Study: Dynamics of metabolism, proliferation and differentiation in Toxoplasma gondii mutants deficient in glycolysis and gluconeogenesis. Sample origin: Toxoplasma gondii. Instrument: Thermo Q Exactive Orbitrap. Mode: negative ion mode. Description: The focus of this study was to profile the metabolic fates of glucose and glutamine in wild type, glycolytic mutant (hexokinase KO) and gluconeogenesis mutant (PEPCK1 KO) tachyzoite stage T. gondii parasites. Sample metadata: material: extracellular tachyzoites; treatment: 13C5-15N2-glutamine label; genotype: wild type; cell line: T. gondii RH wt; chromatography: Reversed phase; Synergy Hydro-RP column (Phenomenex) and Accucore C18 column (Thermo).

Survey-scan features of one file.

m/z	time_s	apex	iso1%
815.213	95	2.4e5	-
573.103	95	1.8e5	-
371.073	95	3.4e5	-
281.099	95	2.9e5	-
104.034	95	2.2e5	-
486.073	95	1.9e5	-
196.061	95	2.6e5	-
226.005	95	2.4e5	-
224.819	95	1.7e5	-
316.082	95	3.5e5	-
237.189	95	3.0e5	-
182.056	95	2.1e5	-
196.054	96	2.8e5	-
136.036	96	2.7e5	-
279.127	96	3.1e5	-
282.085	96	2.8e5	-
588.027	96	2.5e5	-
116.071	96	2.4e5	-
154.076	96	2.4e5	-
166.050	96	2.1e5	-
341.014	96	3.6e5	-
323.039	96	3.2e5	-
309.024	96	3.1e5	-
327.026	96	2.3e5	-
662.104	96	2.2e5	-
283.070	96	2.0e5	-
239.044	96	3.4e5	-
303.050	96	3.4e5	-
135.020	96	3.2e5	-
290.100	96	3.0e5	-
340.092	96	2.9e5	-
521.154	96	2.9e5	-
328.059	96	2.5e5	-
301.057	96	2.4e5	-
160.061	96	2.2e5	-
346.776	96	1.9e5	-
151.025	97	3.5e5	-
244.094	97	3.1e5	-
251.065	97	3.1e5	-
512.204	97	2.8e5	-
332.110	97	2.7e5	-
321.029	97	2.6e5	-
111.019	97	2.6e5	-
375.152	97	2.5e5	-
361.137	97	2.3e5	-
372.977	97	2.2e5	-
373.025	97	2.8e5	-
289.022	97	2.8e5	-
204.004	97	2.7e5	-
132.029	97	2.6e5	-
358.008	97	2.4e5	-
387.153	97	2.3e5	-
412.719	97	2.2e5	-
361.065	97	2.4e5	-
244.898	97	2.1e5	-
675.090	97	3.1e5	-
469.198	97	3.1e5	-
209.833	97	2.4e5	-
757.254	98	2.8e5	-
385.904	98	2.3e5	-
402.690	98	1.7e5	-
305.052	98	3.1e5	-
422.000	98	2.2e5	-
469.929	98	1.9e5	-
355.139	98	3.3e5	-
442.677	98	3.2e5	-
377.910	98	1.6e5	-
188.075	99	3.1e5	-
454.703	99	2.7e5	-
421.851	99	2.2e5	-
566.014	99	1.8e5	-
477.187	99	2.5e5	-
187.990	99	2.3e5	-
352.113	99	1.8e5	-
312.028	99	1.9e5	-
324.097	100	3.2e5	-
430.983	100	3.0e5	-
319.951	100	3.0e5	-
145.061	100	2.1e5	-
336.072	100	1.9e5	-
415.905	100	1.8e5	-
290.856	100	1.6e5	-
386.982	100	1.6e5	-
134.893	100	3.0e5	-
263.077	100	1.6e5	-
389.039	100	3.0e5	-
358.054	100	2.9e5	-
332.799	100	2.6e5	-
302.100	100	2.0e5	-
354.108	100	3.6e5	-
350.786	100	3.0e5	-
274.887	100	2.6e5	-
226.983	100	2.5e5	-
164.059	100	2.2e5	-
271.984	100	2.0e5	-
134.007	100	1.6e5	-
234.075	100	1.0e5	-
259.023	101	2.5e5	-
222.868	101	1.8e5	-
362.051	101	2.8e5	-
568.008	101	2.4e5	-
158.846	101	2.3e5	-
261.109	101	2.3e5	-
416.013	101	2.1e5	-
530.070	101	2.0e5	-
283.964	101	1.7e5	-
441.866	101	1.4e5	-
321.050	101	2.6e5	-
361.137	101	1.8e5	-
477.010	101	1.7e5	-
272.032	101	2.9e5	-
323.029	101	2.6e5	-
122.906	101	2.1e5	-
570.003	101	2.1e5	-
105.037	101	1.6e5	-
216.981	101	1.6e5	-
180.054	102	3.3e5	-
388.760	102	2.7e5	-
625.968	102	2.1e5	-
329.979	102	2.0e5	-
116.071	102	1.7e5	-
477.186	102	1.7e5	-
407.063	102	1.2e5	-
662.103	102	2.2e5	-
355.029	102	1.8e5	-
375.152	102	1.8e5	-
496.926	102	1.5e5	-
216.928	102	3.2e5	-
152.046	102	3.1e5	-
310.081	102	3.0e5	-
316.115	102	2.7e5	-
346.775	102	2.0e5	-
232.066	102	1.6e5	-
331.080	103	3.1e5	-
275.042	103	2.4e5	-
261.026	103	2.2e5	-
193.026	103	2.0e5	-
318.061	103	3.0e5	-
510.048	103	2.8e5	-
293.034	103	1.4e5	-
132.041	103	2.4e5	-
292.807	103	1.8e5	-
375.913	103	1.6e5	-
386.982	103	1.5e5	-
331.096	103	1.2e5	-
332.110	103	2.4e5	-
327.026	103	1.6e5	-
333.047	104	3.3e5	-
346.126	104	2.8e5	-
309.111	104	2.7e5	-
305.034	104	1.9e5	-
400.693	104	1.6e5	-
207.981	104	3.2e5	-
454.086	104	2.7e5	-
269.067	104	2.6e5	-
129.018	104	2.5e5	-
216.919	104	2.3e5	-
312.095	104	2.3e5	-
309.024	104	2.2e5	-
105.037	104	1.7e5	-
311.920	104	1.6e5	-
126.904	104	1.6e5	-
369.878	104	1.6e5	-
352.113	104	1.6e5	-
458.652	104	1.4e5	-
331.126	104	2.1e5	-
311.967	104	2.0e5	-
130.050	104	2.0e5	-
398.972	104	1.7e5	-
204.004	104	1.6e5	-
166.050	104	1.5e5	-
134.942	104	1.4e5	-
436.982	104	1.2e5	-
367.881	104	2.8e5	-
295.984	104	2.6e5	-
321.076	104	2.2e5	-
423.846	104	1.6e5	-
226.816	104	1.3e5	-
631.061	104	1.2e5	-
369.926	105	2.0e5	-
512.045	105	1.9e5	-
367.070	105	1.6e5	-
232.026	105	3.3e5	-
283.069	105	2.5e5	-
157.011	105	2.0e5	-
377.910	105	1.8e5	-
425.841	105	1.7e5	-
190.051	105	1.6e5	-
344.731	105	1.4e5	-
170.901	105	1.0e5	-
325.019	105	2.5e5	-
265.941	105	6.5e4	-
122.024	105	3.6e5	-
311.958	105	1.8e5	-
462.118	105	1.5e5	-
435.869	105	1.5e5	-
536.914	105	1.4e5	-
193.001	106	1.4e5	-
245.034	106	1.3e5	-
349.047	106	3.0e5	-
261.109	106	1.6e5	-
263.092	106	1.3e5	-
238.025	107	3.5e5	-
197.039	107	3.4e5	-
146.982	107	2.8e5	-
407.005	107	2.7e5	-
270.024	107	2.5e5	-
409.002	107	1.8e5	-
327.983	107	1.7e5	-
351.043	107	1.6e5	-
209.978	107	1.6e5	-
261.992	107	1.5e5	-
323.899	107	1.5e5	-
219.026	107	1.4e5	-
330.754	107	1.2e5	-
248.054	107	2.3e5	-
303.084	107	2.1e5	-
383.855	107	1.7e5	-
375.913	107	1.2e5	-
384.985	107	1.1e5	-
446.999	107	1.6e5	-
317.052	107	1.4e5	-
263.044	107	1.2e5	-
385.942	107	1.1e5	-
339.116	107	1.1e5	-
285.074	107	1.7e5	-
289.058	107	1.6e5	-
505.159	107	1.6e5	-
218.067	107	1.4e5	-
212.020	107	8.2e4	-
358.126	108	2.8e5	-
389.168	108	2.5e5	-
387.153	108	2.4e5	-
395.133	108	1.9e5	-
244.102	108	1.5e5	-
336.118	108	1.5e5	-
403.184	108	1.3e5	-
352.783	108	1.3e5	-
131.081	108	1.3e5	-
300.120	108	3.6e5	-
361.065	108	3.4e5	-
161.045	108	3.2e5	-
327.114	108	2.6e5	-
340.109	108	2.5e5	-
235.072	108	2.4e5	-
417.163	108	2.2e5	-
317.099	108	2.0e5	-
172.040	108	1.6e5	-
115.003	108	1.5e5	-
402.105	108	1.3e5	-
436.982	108	1.2e5	-
168.042	108	9.5e4	-
272.125	108	3.6e5	-
287.089	108	3.1e5	-
238.947	108	2.6e5	-
628.057	108	2.5e5	-
196.959	108	1.9e5	-
357.142	108	1.8e5	-
306.013	108	1.6e5	-
177.987	108	1.5e5	-
363.124	108	1.5e5	-
308.102	108	1.5e5	-
268.961	108	1.5e5	-
441.069	108	1.4e5	-
232.936	108	1.3e5	-
145.086	108	1.3e5	-
211.002	109	3.4e5	-
296.082	109	3.2e5	-
439.073	109	3.0e5	-
241.083	109	2.4e5	-
240.982	109	2.3e5	-
607.079	109	2.1e5	-
343.163	109	2.0e5	-
274.058	109	1.8e5	-
532.924	109	1.2e5	-
415.184	109	3.5e5	-
303.088	109	3.5e5	-
260.929	109	3.2e5	-
202.970	109	3.2e5	-
103.021	109	1.9e5	-
197.970	109	1.4e5	-
254.918	109	1.4e5	-
318.888	109	1.3e5	-
214.127	109	1.3e5	-
170.901	109	1.2e5	-
123.036	109	2.5e5	-
213.088	109	2.3e5	-
372.095	109	1.9e5	-
261.042	109	1.9e5	-
318.149	109	1.7e5	-
308.162	109	1.3e5	-
334.792	109	1.2e5	-
234.158	109	1.2e5	-
372.141	109	3.1e5	-
280.102	109	3.0e5	-
315.140	109	2.8e5	-
339.064	109	2.7e5	-
287.071	109	2.1e5	-
342.131	109	1.9e5	-
361.046	109	1.8e5	-
340.152	109	1.7e5	-
523.205	109	1.4e5	-
446.998	109	1.2e5	-
265.083	110	3.2e5	-
472.205	110	3.2e5	-
176.974	110	2.4e5	-
355.163	110	1.7e5	-
271.083	110	1.6e5	-
377.100	110	1.5e5	-
536.915	110	1.4e5	-
250.092	110	1.2e5	-
283.047	110	3.2e5	-
284.125	110	2.9e5	-
479.182	110	2.6e5	-
145.050	110	1.8e5	-
340.143	110	1.6e5	-
364.041	110	1.4e5	-
205.001	110	1.3e5	-
181.965	110	1.1e5	-
332.799	110	1.0e5	-
236.993	110	8.2e4	-
359.158	110	2.1e5	-
402.172	110	1.3e5	-
316.151	110	1.2e5	-
463.188	110	1.2e5	-
134.893	110	1.1e5	-
151.025	110	9.0e4	-
374.157	111	2.3e5	-
190.046	111	1.5e5	-
138.920	111	1.4e5	-
285.044	111	1.2e5	-
405.876	111	1.2e5	-
332.097	111	1.1e5	-
257.114	111	1.4e5	-
293.076	111	1.4e5	-
222.915	111	1.2e5	-
371.073	111	1.1e5	-
231.003	111	1.0e5	-
243.062	111	9.5e4	-
278.059	111	2.0e5	-
356.846	111	1.1e5	-
586.841	111	1.1e5	-
437.215	111	2.6e5	-
336.018	111	1.2e5	-
327.109	111	1.2e5	-
546.853	111	9.2e4	-
286.091	112	2.6e5	-
488.985	112	1.8e5	-
244.897	112	1.2e5	-
412.154	112	1.2e5	-
565.049	112	2.7e5	-
436.982	112	1.5e5	-
230.997	112	1.4e5	-
290.856	112	1.2e5	-
181.071	112	1.1e5	-
233.060	112	1.1e5	-
357.947	112	1.0e5	-
219.050	112	9.7e4	-
315.973	112	8.9e4	-
146.081	112	1.7e5	-
356.147	112	1.3e5	-
131.034	112	1.2e5	-
249.972	112	1.1e5	-
227.140	112	2.5e5	-
245.114	112	2.2e5	-
293.991	112	2.2e5	-
334.021	112	1.9e5	-
219.101	112	1.1e5	-
329.061	112	8.9e4	-
332.147	113	3.1e5	-
373.173	113	1.5e5	-
368.123	113	1.4e5	-
478.185	113	1.3e5	-
436.970	113	1.2e5	-
156.915	113	3.0e5	-
113.988	113	8.7e4	-
293.953	113	8.5e4	-
196.022	113	8.4e4	-
367.881	113	9.9e4	-
342.734	114	1.1e5	-
118.930	114	1.3e5	-
111.019	114	1.3e5	-
170.901	114	1.0e5	-
226.816	114	1.0e5	-
405.877	114	9.6e4	-
174.828	114	1.1e5	-
546.853	114	8.8e4	-
302.836	114	1.2e5	-
346.006	114	1.0e5	-
296.801	114	8.9e4	-
236.856	115	3.4e5	-
272.009	115	3.2e5	-
346.162	115	1.8e5	-
290.856	115	1.4e5	-
673.046	115	1.1e5	-
358.162	115	9.1e4	-
281.036	115	8.7e4	-
344.731	115	8.3e4	-
186.038	115	1.4e5	-
354.849	115	1.3e5	-
